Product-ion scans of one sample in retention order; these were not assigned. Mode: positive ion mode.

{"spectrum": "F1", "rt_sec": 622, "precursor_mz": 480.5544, "Mz": [97.1019,119.0157,158.9582,219.0976,231.9237,233.1133,255.9885,268.0621,284.3300,291.2545,341.3526,353.2017,398.3185,414.2676,460.8138,477.5783,478.3137,480.5538], "intensity": [5.01,6.44,4.29,5.93,6.13,3.78,3.78,3.78,4.29,3.48,5.73,6.03,4.19,5.73,5.42,4.29,5.22,100.00]}

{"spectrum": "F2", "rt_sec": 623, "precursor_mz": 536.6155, "Mz": [129.9880,191.1736,195.1400,200.9527,226.9552,261.1472,262.2564,263.2709,265.9610,280.2657,315.2324,335.9833,356.9218,367.1420,395.2145,430.8562,487.7703,536.6163], "intensity": [11.80,6.61,5.67,10.98,7.67,6.96,10.27,6.38,12.63,9.92,6.26,6.96,7.67,6.02,5.79,7.91,5.90,100.00]}

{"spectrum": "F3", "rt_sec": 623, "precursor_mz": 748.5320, "Mz": [120.9636,163.1558,164.0099,174.9485,184.0746,226.9539,237.1078,319.2735,361.2785,404.9149,439.2271,606.4785,609.5209,611.5455,667.2560,705.4948,746.5186,748.5338], "intensity": [34.18,22.79,100.00,30.50,35.67,31.25,26.46,26.11,25.36,35.67,25.73,22.79,34.92,45.20,24.27,41.90,54.05,85.30]}

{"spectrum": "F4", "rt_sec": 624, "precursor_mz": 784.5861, "Mz": [184.0750,185.0774,226.9561,270.9875,294.9480,330.9064,362.9391,444.9658,514.8961,515.8972,582.8719,583.8684,602.8290,735.0130,766.6240,781.5684,782.5723,784.5891], "intensity": [100.00,15.28,26.17,14.50,14.77,19.69,16.58,14.77,20.73,14.77,15.54,18.65,21.24,15.03,13.99,15.03,33.15,55.18]}

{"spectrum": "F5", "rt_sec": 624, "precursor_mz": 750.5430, "Mz": [97.0705,108.0884,120.9702,164.0111,184.0719,185.0776,387.3002,609.5386,669.2182,705.4905,706.5085,707.4957,708.4944,709.3860,712.3895,747.5161,748.5342,750.5464], "intensity": [30.27,30.71,30.27,100.00,37.72,46.92,72.36,42.99,30.71,37.28,33.76,30.27,30.27,68.41,30.27,33.76,53.08,64.01]}

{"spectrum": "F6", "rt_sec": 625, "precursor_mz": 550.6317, "Mz": [140.1419,140.9551,210.9442,219.1035,240.9138,243.1027,254.2843,302.8651,327.2348,331.2251,368.8944,473.8280,480.2133,492.5732,547.5384,548.2698,548.4469,550.6347], "intensity": [12.41,13.10,10.11,12.18,11.27,11.27,14.71,10.80,12.41,9.89,10.11,10.11,10.58,13.79,10.80,10.11,17.47,100.00]}

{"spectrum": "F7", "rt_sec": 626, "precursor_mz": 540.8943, "Mz": [129.9853,135.0058,158.9682,183.0694,197.9828,200.9565,226.9527,230.9246,270.3282,270.9863,310.9397,311.0380,423.1862,473.3213,498.2830,507.5843,537.6213,538.6196], "intensity": [15.77,31.88,19.13,22.49,31.54,100.00,26.17,16.44,26.86,17.44,20.80,16.77,16.77,17.11,16.44,22.49,16.11,24.50]}

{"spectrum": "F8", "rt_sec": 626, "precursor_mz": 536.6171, "Mz": [129.9873,136.1096,149.0968,160.9744,197.9742,198.9758,200.9535,254.2846,262.2419,281.0274,282.2772,308.9146,321.2466,403.1870,480.8197,492.5509,534.8481,536.6165], "intensity": [8.62,9.75,7.03,8.95,10.38,7.99,7.67,7.99,7.35,9.27,8.47,8.15,7.35,8.15,7.19,12.94,10.71,100.00]}

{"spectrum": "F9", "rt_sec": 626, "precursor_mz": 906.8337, "Mz": [158.9619,216.9231,226.9539,265.9645,281.1442,283.0213,326.0583,362.9244,430.8231,430.9086,498.9038,498.9407,529.2202,566.8932,569.8965,649.5380,715.5734,774.5502], "intensity": [56.54,28.78,59.62,26.76,26.76,100.00,26.76,88.87,35.86,99.51,52.00,38.38,39.40,45.46,26.76,57.57,31.32,38.38]}

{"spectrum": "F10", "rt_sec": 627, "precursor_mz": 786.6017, "Mz": [124.0906,158.9669,184.0754,185.0789,186.0876,226.9544,243.9488,365.9075,378.9218,379.9273,448.9419,501.8166,535.1428,648.5647,649.4978,729.4843,783.5639,786.6047], "intensity": [4.96,11.55,100.00,6.59,4.65,8.29,5.51,4.42,4.81,4.57,4.65,4.50,4.65,8.37,4.57,4.26,4.26,11.32]}

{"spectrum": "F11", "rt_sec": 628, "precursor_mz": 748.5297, "Mz": [90.9770,135.0043,158.9646,164.0080,184.0743,226.9513,288.2733,336.9269,360.2700,370.2718,585.5383,625.5246,705.4872,706.4971,709.3906,710.3860,746.5126,748.5323], "intensity": [28.88,40.89,45.78,85.35,58.64,37.33,36.89,60.45,39.11,28.88,32.01,36.01,42.68,42.21,65.77,34.23,63.13,100.00]}

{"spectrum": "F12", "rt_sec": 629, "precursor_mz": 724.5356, "Mz": [164.0094,226.9511,337.2772,339.2841,390.2849,441.2434,540.4901,561.5298,562.5420,585.5236,664.4739,665.4835,679.4604,681.4901,681.5522,682.4872,722.5201,724.5320], "intensity": [81.30,57.91,65.48,30.22,29.13,33.81,75.54,29.49,31.67,33.81,73.73,41.72,34.89,38.50,34.18,40.65,28.42,100.00]}

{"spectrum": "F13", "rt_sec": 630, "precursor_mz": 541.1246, "Mz": [140.9583,158.9659,200.9538,202.0843,206.8911,226.9513,264.2665,268.9426,271.3239,284.0582,320.8615,336.9344,439.1412,470.8047,537.6118,538.6144,539.6055,541.1310], "intensity": [10.98,15.65,66.60,13.55,12.85,9.81,9.81,10.05,17.53,12.85,12.15,12.62,12.15,10.05,12.85,25.24,14.01,100.00]}

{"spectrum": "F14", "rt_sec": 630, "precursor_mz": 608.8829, "Mz": [129.9883,135.0030,140.9583,200.9525,226.9583,265.9677,270.9773,273.1858,273.2154,312.0005,336.9331,398.8787,430.8479,492.5561,519.3408,605.4050,606.4392,606.6549], "intensity": [15.50,11.69,12.13,100.00,37.52,22.02,43.36,13.26,11.69,12.59,11.91,12.13,11.24,11.46,11.69,12.59,15.50,13.71]}

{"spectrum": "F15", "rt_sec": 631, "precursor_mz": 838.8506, "Mz": [146.9804,184.0718,200.9586,226.9528,243.9413,285.9296,294.9448,362.9279,404.9353,427.1874,430.9188,472.9051,478.3093,498.9011,520.0305,558.8802,646.7162,835.6786], "intensity": [17.50,19.19,17.18,54.20,37.38,17.50,31.32,100.00,17.85,17.85,85.84,19.53,18.52,39.06,20.20,17.18,17.50,20.54]}

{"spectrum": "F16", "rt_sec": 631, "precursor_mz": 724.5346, "Mz": [164.0095,226.9514,280.2695,337.2807,540.4755,541.4794,586.5241,665.4641,680.4699,681.4921,685.4393,686.4501,687.4738,708.5209,721.4683,721.5196,722.5071,724.5358], "intensity": [100.00,56.45,27.15,89.21,43.53,39.65,37.94,41.38,31.03,56.05,30.18,31.47,29.32,27.59,29.32,48.71,35.77,84.03]}

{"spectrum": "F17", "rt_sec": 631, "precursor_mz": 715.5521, "Mz": [158.9607,209.0839,218.9268,226.9513,242.9302,270.9789,294.9374,329.2396,466.8832,555.3806,556.8402,585.8900,647.5648,648.5656,649.5684,650.5887,675.2968,699.7808], "intensity": [21.81,21.09,21.09,32.37,18.18,21.81,21.81,19.27,26.17,25.10,29.10,18.91,100.00,49.10,34.18,20.00,19.27,23.63]}

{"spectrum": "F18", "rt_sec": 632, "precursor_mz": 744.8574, "Mz": [132.9908,184.0759,185.9892,200.9543,216.9268,218.9710,226.9538,270.9774,294.9423,308.2923,333.9472,336.9314,337.9332,404.9194,473.8496,647.5314,684.5183,742.7001], "intensity": [32.50,81.20,31.98,27.93,27.93,31.47,59.91,44.17,40.11,27.93,30.96,100.00,32.50,70.56,30.47,30.47,48.22,30.47]}

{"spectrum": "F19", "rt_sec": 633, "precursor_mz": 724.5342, "Mz": [119.0897,120.0929,158.9663,164.0105,197.9832,226.9516,243.9462,337.2743,339.2915,363.2930,381.1189,440.2315,556.3190,664.4711,685.4547,686.4469,722.5060,724.5354], "intensity": [43.48,40.99,64.60,100.00,49.68,55.27,41.63,77.00,83.25,47.83,49.68,41.63,42.85,75.78,47.22,47.22,58.40,71.44]}

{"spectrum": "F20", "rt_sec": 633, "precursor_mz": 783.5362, "Mz": [184.0734,207.9975,226.9520,381.3054,394.2655,430.9243,530.2966,577.0071,600.1237,606.8216,647.5651,692.8224,697.2770,723.5332,728.2571,780.5424,781.2628,781.5655], "intensity": [100.00,41.80,75.39,40.31,41.04,43.29,48.51,41.04,43.29,51.51,97.75,60.45,50.73,62.70,41.80,57.47,50.00,64.94]}

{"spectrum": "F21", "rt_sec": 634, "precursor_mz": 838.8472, "Mz": [193.1185,207.9937,226.9558,292.1927,362.9272,430.9189,431.8482,453.1856,498.9081,557.8268,588.8080,634.8070,645.8409,651.5282,712.7440,776.5172,781.5309,835.6008], "intensity": [30.66,29.79,100.00,27.10,41.77,68.02,23.56,24.00,38.67,28.44,24.44,29.32,31.10,26.66,23.56,31.10,25.78,55.13]}

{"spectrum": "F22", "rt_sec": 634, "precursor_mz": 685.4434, "Mz": [119.0852,135.0020,226.9619,265.9672,267.0529,293.1426,351.1736,366.8999,372.1699,384.1086,398.8787,422.8997,446.8023,465.2806,480.8633,582.5900,683.5328,685.4408], "intensity": [47.07,46.08,47.07,47.07,50.00,49.01,50.00,79.41,46.08,56.88,45.09,46.08,46.08,57.84,62.78,53.92,88.27,100.00]}

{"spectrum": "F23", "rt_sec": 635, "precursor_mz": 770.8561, "Mz": [125.0035,158.9670,184.0743,185.0756,195.0094,226.9538,255.1740,286.9401,294.9425,362.9316,432.3239,443.8120,482.3046,554.3258,558.7768,609.7716,709.5331,712.5368], "intensity": [21.72,31.25,75.98,33.54,18.75,100.00,18.75,21.39,36.52,43.09,17.76,18.42,17.76,21.06,21.72,18.09,27.64,19.08]}

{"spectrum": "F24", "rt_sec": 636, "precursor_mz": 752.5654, "Mz": [133.1010,135.1176,164.0059,170.0606,184.0746,189.1656,226.9518,265.9645,307.3391,337.2778,360.2552,361.2756,362.2753,392.2976,528.3049,611.5368,633.5691,750.5865], "intensity": [44.07,50.00,59.86,40.80,100.00,42.11,55.91,41.46,45.39,88.82,40.80,81.59,65.14,38.16,40.14,86.18,41.46,78.27]}

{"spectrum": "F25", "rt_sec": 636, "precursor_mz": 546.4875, "Mz": [90.9751,123.0420,159.9685,200.9486,230.9303,249.1819,276.9387,311.1468,317.0938,367.8936,369.9004,375.3055,409.1553,459.2771,466.3544,507.3690,543.3227,546.4916], "intensity": [7.99,11.11,8.77,8.18,24.76,7.80,25.54,11.69,8.58,9.94,9.16,9.36,7.99,8.58,7.80,12.08,7.99,100.00]}

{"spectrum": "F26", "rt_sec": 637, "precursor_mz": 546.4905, "Mz": [181.0822,210.0202,219.2272,221.2238,226.9527,230.9228,237.1201,270.3086,298.9020,306.2166,348.1147,355.1718,378.9191,389.2235,397.1754,413.2485,430.8479,546.4882], "intensity": [13.01,11.93,12.73,18.70,24.93,16.80,14.64,14.09,13.28,18.43,16.53,12.46,14.09,15.72,18.43,11.93,16.26,100.00]}

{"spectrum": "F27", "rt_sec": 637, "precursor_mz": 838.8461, "Mz": [184.0762,200.9486,207.9918,226.9534,233.1680,239.0855,242.0829,294.9429,323.1471,362.9283,430.9188,431.0999,498.9097,557.8598,563.2313,567.8696,621.4298,635.7751], "intensity": [33.33,32.30,30.76,72.80,27.69,28.71,26.15,43.07,29.74,84.08,100.00,31.27,47.68,28.20,49.22,25.63,38.96,26.15]}

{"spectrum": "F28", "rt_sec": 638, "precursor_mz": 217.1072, "Mz": [135.1037,143.0715,147.1035,162.1330,172.1145,175.0881,176.1193], "intensity": [100.00,31.54,62.30,52.29,43.07,20.00,39.99]}

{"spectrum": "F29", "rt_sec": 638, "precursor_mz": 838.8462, "Mz": [158.9640,226.9545,228.9539,270.9765,294.9431,338.9594,362.9315,364.9183,375.9420,430.9204,498.9073,503.2800,584.8932,651.5248,702.8798,832.9164,835.6649,836.6127], "intensity": [37.60,89.65,23.96,21.48,30.18,21.07,83.89,21.48,21.90,100.00,59.52,21.07,22.73,30.18,23.14,21.48,20.67,29.35]}

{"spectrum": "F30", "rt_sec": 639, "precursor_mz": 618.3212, "Mz": [150.1241,213.9960,226.9659,254.0625,291.2308,315.0608,317.0543,333.0723,334.0727,335.0665,336.2497,420.7946,520.7750,521.2279,522.2302,523.2264,524.2356,579.2912], "intensity": [4.63,4.71,5.73,9.19,4.79,14.53,6.04,45.21,6.75,22.29,5.02,4.32,5.42,100.00,48.19,40.36,10.83,12.48]}

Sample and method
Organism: Homo sapiens
Instrument: maXis
Sample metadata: material: sputum; method: Bruker maXis qTOF, positive mode, LC-MS/MS; extract: ethyl acetate then methanol; clinical group: cystic fibrosis
Dataset: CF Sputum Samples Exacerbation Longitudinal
